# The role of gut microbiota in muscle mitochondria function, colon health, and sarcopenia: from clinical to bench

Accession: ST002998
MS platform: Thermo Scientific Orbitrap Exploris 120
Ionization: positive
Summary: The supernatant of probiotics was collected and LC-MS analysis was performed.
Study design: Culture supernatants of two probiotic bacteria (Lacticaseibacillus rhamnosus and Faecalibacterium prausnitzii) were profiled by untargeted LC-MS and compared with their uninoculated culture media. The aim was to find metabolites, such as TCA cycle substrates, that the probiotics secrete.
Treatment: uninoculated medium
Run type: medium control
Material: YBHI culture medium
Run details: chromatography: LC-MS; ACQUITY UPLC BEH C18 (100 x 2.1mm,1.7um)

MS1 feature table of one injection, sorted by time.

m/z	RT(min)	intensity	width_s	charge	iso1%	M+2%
106.1	0.42	7.2e5	7	-	-	-
190.1	0.42	5.7e5	3	-	-	-
281.2	0.42	5.3e5	3	-	-	-
229.1	0.43	2.5e6	3	-	-	-
223.2	0.43	1.9e6	3	-	-	-
255.1	0.43	1.9e6	3	-	-	-
174.1	0.43	1.5e6	3	-	-	-
316.2	0.43	6.8e5	3	-	-	-
161.1	0.43	5.7e5	3	-	-	-
164.1	0.43	2.7e5	2	-	-	-
152.1	0.44	1.6e6	3	-	-	-
95.1	0.44	1.6e6	4	-	-	-
210.1	0.44	1.1e6	3	-	-	-
219.1	0.44	1.0e6	8	-	-	-
179.1	0.44	8.8e5	4	-	-	-
203.1	0.44	8.3e5	4	-	-	-
138.1	0.44	7.0e5	6	-	-	-
135.1	0.44	6.3e5	3	-	-	-
137.1	0.44	6.2e5	5	-	-	-
136.1	0.44	6.0e5	5	-	-	-
271.1	0.44	5.8e5	8	-	-	-
334.2	0.44	4.7e5	3	-	-	-
178.1	0.44	4.6e5	5	-	-	-
278.2	0.44	4.2e5	4	-	-	-
376.2	0.44	3.1e5	7	-	-	-
157.1	0.45	3.0e6	3	-	-	-
209.1	0.45	2.3e6	3	-	-	-
130.1	0.45	2.2e6	3	-	-	-
215.1	0.45	1.9e6	3	-	-	-
235.1	0.45	1.8e6	3	-	-	-
221.1	0.45	1.7e6	3	-	-	-
251.2	0.45	1.5e6	3	-	-	-
220.1	0.45	1.3e6	4	-	-	-
160.1	0.45	1.2e6	3	-	-	-
307.1	0.45	1.0e6	3	1	29	-
224.1	0.45	9.8e5	5	-	-	-
217.1	0.45	7.0e5	3	-	-	-
264.2	0.45	7.0e5	4	-	-	-
373.2	0.45	6.6e5	3	-	-	-
266.2	0.45	6.0e5	3	-	-	-
317.2	0.45	4.4e5	4	-	-	-
208.1	0.45	3.4e5	4	-	-	-
187.1	0.45	3.3e5	9	-	-	-
280.1	0.45	3.3e5	3	-	-	-
311.1	0.46	2.9e6	3	1	27	-
163.1	0.46	2.4e6	7	-	-	-
226.1	0.46	2.4e6	3	-	-	-
318.1	0.46	2.4e6	3	-	-	-
213.2	0.46	2.0e6	3	-	-	-
205.1	0.46	2.0e6	3	1	18	-
120.1	0.46	1.8e6	3	-	-	-
196.1	0.46	1.3e6	3	-	-	-
185.1	0.46	1.2e6	3	-	-	-
269.2	0.46	1.0e6	3	-	-	-
194.1	0.46	9.9e5	3	-	-	-
204.1	0.46	9.8e5	3	-	-	-
237.1	0.46	8.1e5	5	-	-	-
207.1	0.46	6.4e5	5	-	-	-
348.2	0.46	5.4e5	3	-	-	-
247.1	0.46	4.5e5	5	-	-	-
374.2	0.46	4.1e5	2	-	-	-
253.1	0.46	3.9e5	5	-	-	-
248.1	0.46	3.8e5	3	-	-	-
338.1	0.46	3.7e5	3	-	-	-
343.2	0.46	3.7e5	4	-	-	-
340.1	0.46	2.9e5	4	-	-	-
296.2	0.46	2.6e5	3	-	-	-
274.1	0.48	1.5e6	3	-	-	-
277.2	0.48	1.5e6	3	-	-	-
321.2	0.48	1.3e6	3	-	-	-
319.2	0.48	9.4e5	3	-	-	-
341.2	0.48	7.5e5	3	1	28	-
121.1	0.48	7.2e5	3	-	-	-
303.2	0.48	6.8e5	3	-	-	-
366.1	0.48	6.5e5	3	-	-	-
246.2	0.48	6.3e5	3	-	-	-
122.1	0.48	6.3e5	3	-	-	-
142.1	0.48	3.3e5	10	-	-	-
227.1	0.49	3.2e6	3	-	-	-
115.0	0.49	2.8e6	3	-	-	-
145.1	0.49	4.4e5	5	-	-	-
195.1	0.50	3.0e6	5	-	-	-
258.1	0.50	2.7e6	3	-	-	-
521.2	0.50	2.0e6	3	1	34	8
188.1	0.50	1.5e6	3	-	-	-
320.2	0.50	1.2e6	3	-	-	-
202.1	0.50	9.9e5	5	-	-	-
260.1	0.50	8.0e5	7	-	-	-
193.1	0.50	7.1e5	9	-	-	-
332.2	0.50	7.0e5	3	-	-	-
372.1	0.50	6.2e5	3	-	-	-
295.1	0.50	5.0e5	3	-	-	-
377.2	0.50	4.5e5	3	-	-	-
354.2	0.50	3.1e5	5	-	-	-
395.2	0.50	2.7e5	3	-	-	-
314.2	0.50	2.5e5	6	-	-	-
214.1	0.51	2.9e6	3	-	-	-
216.2	0.51	1.0e6	5	-	-	-
244.2	0.51	8.7e5	4	-	-	-
325.2	0.51	2.8e5	7	-	-	-
89.1	0.51	2.7e5	5	-	-	-
318.3	0.51	2.4e5	4	-	-	-
186.1	0.52	1.5e6	3	-	-	-
328.1	0.52	4.0e5	11	-	-	-
239.1	0.53	2.9e6	3	1	16	-
108.0	0.53	2.6e6	3	-	-	-
155.1	0.53	1.9e6	7	-	-	-
164.1	0.53	1.6e6	3	-	-	-
107.1	0.53	9.6e5	3	-	-	-
189.1	0.53	7.6e5	8	-	-	-
204.1	0.53	6.7e5	3	-	-	-
236.1	0.53	5.6e5	5	-	-	-
294.2	0.53	5.0e5	4	-	-	-
256.2	0.53	3.9e5	3	-	-	-
104.1	0.53	3.6e5	4	-	-	-
284.1	0.54	3.2e6	3	-	-	-
166.1	0.54	2.1e6	3	-	-	-
311.2	0.54	1.0e6	4	-	-	-
161.1	0.54	7.4e5	3	-	-	-
291.2	0.54	4.4e5	5	-	-	-
288.1	0.55	1.9e6	3	1	20	-
300.2	0.55	1.5e6	4	-	-	-
331.1	0.55	1.2e6	3	-	-	-
283.2	0.55	1.2e6	4	-	-	-
290.3	0.55	1.1e6	3	-	-	-
551.2	0.55	1.1e6	9	1	26	-
349.2	0.55	7.3e5	5	-	-	-
272.1	0.55	2.7e5	4	-	-	-
529.3	0.55	2.6e5	4	-	-	-
316.1	0.56	1.0e6	4	-	-	-
222.1	0.56	7.2e5	8	-	-	-
304.2	0.56	4.2e5	4	-	-	-
321.2	0.58	2.3e6	5	1	18	-
165.1	0.58	1.7e6	3	-	-	-
292.2	0.58	1.7e6	4	1	14	-
327.2	0.58	1.6e6	3	-	-	-
178.1	0.59	2.8e6	5	-	-	-
200.1	0.59	1.7e6	4	-	-	-
344.2	0.59	1.6e6	4	-	-	-
270.2	0.59	6.7e5	5	-	-	-
188.1	0.60	1.2e6	4	-	-	-
296.1	0.60	1.1e6	3	-	-	-
347.2	0.60	6.0e5	4	-	-	-
557.3	0.60	3.4e5	7	-	-	-
428.2	0.60	3.0e5	6	-	-	-
249.1	0.61	1.6e6	4	-	-	-
388.3	0.61	1.6e6	3	1	19	-
310.1	0.61	1.6e6	3	-	-	-
281.1	0.61	6.6e5	4	-	-	-
425.2	0.61	5.8e5	4	-	-	-
275.1	0.61	4.9e5	5	-	-	-
287.2	0.62	3.5e6	6	-	-	-
335.2	0.62	1.2e6	5	1	32	-
194.1	0.62	9.6e5	3	-	-	-
394.2	0.62	8.2e5	5	-	-	-
358.3	0.62	5.4e5	10	1	31	-
387.2	0.62	4.4e5	4	-	-	-
323.2	0.62	4.2e5	4	-	-	-
160.1	0.62	3.6e5	5	-	-	-
356.2	0.62	2.6e5	12	-	-	-
399.2	0.62	2.5e5	3	-	-	-
233.1	0.63	2.9e6	3	-	-	-
345.2	0.63	2.2e6	3	-	-	-
136.1	0.63	1.8e6	3	-	-	-
315.2	0.63	1.6e6	5	1	18	-
177.1	0.63	1.4e6	3	-	-	-
367.1	0.63	1.3e6	3	1	35	12
432.3	0.63	1.2e6	3	-	-	-
216.1	0.63	1.1e6	3	-	-	-
209.1	0.63	9.5e5	3	-	-	-
353.2	0.63	9.5e5	4	1	21	-
147.1	0.63	8.6e5	3	-	-	-
453.3	0.63	7.5e5	13	1	33	-
375.2	0.63	6.7e5	4	-	-	-
490.3	0.63	4.4e5	5	-	-	-
352.2	0.63	3.7e5	5	-	-	-
279.1	0.63	2.4e5	14	-	-	-
400.3	0.63	2.3e5	6	-	-	-
342.2	0.63	2.2e5	4	-	-	-
307.2	0.64	2.0e6	5	1	21	-
190.1	0.64	1.6e6	3	-	-	-
360.2	0.64	1.1e6	4	-	-	-
189.1	0.64	1.0e6	5	-	-	-
477.2	0.64	1.0e6	3	-	-	-
116.1	0.64	7.4e5	4	-	-	-
290.1	0.64	5.1e5	3	-	-	-
274.1	0.64	4.9e5	7	-	-	-
333.2	0.64	4.8e5	7	-	-	-
404.3	0.64	4.6e5	4	-	-	-
314.1	0.64	4.3e5	4	-	-	-
337.2	0.64	4.1e5	4	-	-	-
558.2	0.64	3.8e5	3	-	-	-
363.2	0.64	3.4e5	3	-	-	-
469.3	0.65	9.7e5	4	-	-	-
476.3	0.65	8.8e5	3	-	-	-
455.3	0.65	7.4e5	3	-	-	-
364.2	0.65	7.2e5	4	1	33	-
491.3	0.65	6.2e5	3	-	-	-
341.2	0.65	5.4e5	4	-	-	-
539.2	0.65	5.2e5	2	-	-	-
